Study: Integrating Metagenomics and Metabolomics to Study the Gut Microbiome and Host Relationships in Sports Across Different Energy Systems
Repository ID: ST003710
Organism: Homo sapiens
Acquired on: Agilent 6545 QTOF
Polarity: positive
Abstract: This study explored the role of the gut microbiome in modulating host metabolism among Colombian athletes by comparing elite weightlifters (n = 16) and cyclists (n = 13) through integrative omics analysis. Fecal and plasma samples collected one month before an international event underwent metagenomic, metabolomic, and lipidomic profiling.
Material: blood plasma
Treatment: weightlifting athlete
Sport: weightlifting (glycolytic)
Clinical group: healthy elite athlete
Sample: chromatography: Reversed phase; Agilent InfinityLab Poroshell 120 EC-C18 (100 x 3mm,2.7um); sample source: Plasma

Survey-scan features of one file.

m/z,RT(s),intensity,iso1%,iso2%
682.508,992,2.1e3,-,-
560.478,992,2.0e3,-,-
825.652,992,1.9e3,-,-
753.587,992,1.9e3,-,-
802.581,992,1.7e3,-,-
857.719,992,1.6e3,-,-
842.608,992,1.5e3,-,-
822.755,992,1.4e3,-,-
827.667,992,1.4e3,-,-
553.391,993,5.6e3,33,-
547.520,993,4.4e3,48,-
774.635,993,3.3e3,-,-
85.101,993,2.8e3,-,-
870.653,993,2.5e3,-,-
819.574,993,2.4e3,-,-
829.593,993,2.4e3,-,-
826.560,993,2.0e3,-,-
850.610,993,1.8e3,-,-
920.690,994,5.6e3,57,-
752.558,994,5.1e3,-,-
502.375,994,3.8e3,-,-
768.497,994,2.4e3,-,-
505.425,995,6.7e3,-,-
547.436,995,2.7e3,-,-
263.238,995,2.4e3,-,-
922.469,995,1.6e3,-,-
369.429,995,1.6e3,-,-
684.204,996,8.4e3,-,-
304.228,996,4.5e3,-,-
210.186,996,4.2e3,-,-
295.227,996,2.5e3,-,-
405.373,996,2.3e3,-,-
794.691,996,2.1e3,-,-
484.381,996,1.8e3,-,-
600.471,996,1.6e3,-,-
512.415,996,1.3e3,-,-
223.064,997,5.5e3,-,-
372.102,997,5.2e3,-,-
692.621,997,5.1e3,50,-
773.622,997,4.9e3,-,-
356.071,997,3.2e3,-,-
429.089,997,2.4e3,-,-
373.100,997,2.3e3,-,-
720.574,997,1.6e3,-,-
357.068,997,1.5e3,-,-
924.481,997,1.4e3,-,-
613.165,998,7.8e3,-,-
821.624,998,5.6e3,-,-
445.121,998,3.5e3,-,-
135.117,998,1.8e3,-,-
804.624,998,1.5e3,-,-
496.422,999,5.4e3,-,-
425.306,999,5.2e3,-,-
831.635,999,1.7e3,-,-
227.202,999,1.3e3,-,-
826.624,1000,3.7e3,53,-
741.544,1000,2.2e3,-,-
740.529,1000,2.2e3,-,-
381.299,1000,1.9e3,-,-
929.479,1000,1.8e3,-,-
304.334,1000,1.6e3,-,-
874.788,1000,1.5e3,-,-
425.363,1001,5.9e3,38,-
747.574,1001,5.8e3,-,-
155.071,1001,3.9e3,-,-
327.382,1001,3.8e3,-,-
333.335,1001,3.7e3,-,-
149.046,1001,3.3e3,-,-
150.027,1001,3.0e3,-,-
121.028,1001,2.4e3,-,-
817.614,1001,1.7e3,-,-
826.663,1001,1.6e3,-,-
270.332,1001,1.6e3,-,-
212.238,1002,2.0e3,-,-
628.376,1002,1.9e3,-,-
332.354,1002,1.7e3,-,-
876.802,1002,1.6e3,-,-
740.555,1002,1.5e3,-,-
769.673,1002,1.4e3,-,-
565.568,1003,2.7e3,-,-
799.636,1003,2.6e3,-,-
766.695,1003,2.4e3,-,-
748.610,1003,2.2e3,-,-
659.465,1003,2.1e3,-,-
620.495,1003,1.6e3,-,-
799.604,1004,4.1e3,-,-
925.272,1004,2.8e3,84,57
728.523,1004,2.7e3,-,-
753.576,1004,2.3e3,-,-
887.528,1004,2.0e3,-,-
777.584,1004,1.8e3,-,-
809.741,1004,1.6e3,-,-
764.596,1005,4.5e3,-,-
686.202,1005,4.3e3,-,-
637.453,1005,2.9e3,-,-
122.054,1005,1.9e3,-,-
850.606,1005,1.9e3,-,-
840.639,1005,1.6e3,-,-
904.480,1005,1.5e3,-,-
139.112,1005,1.4e3,-,-
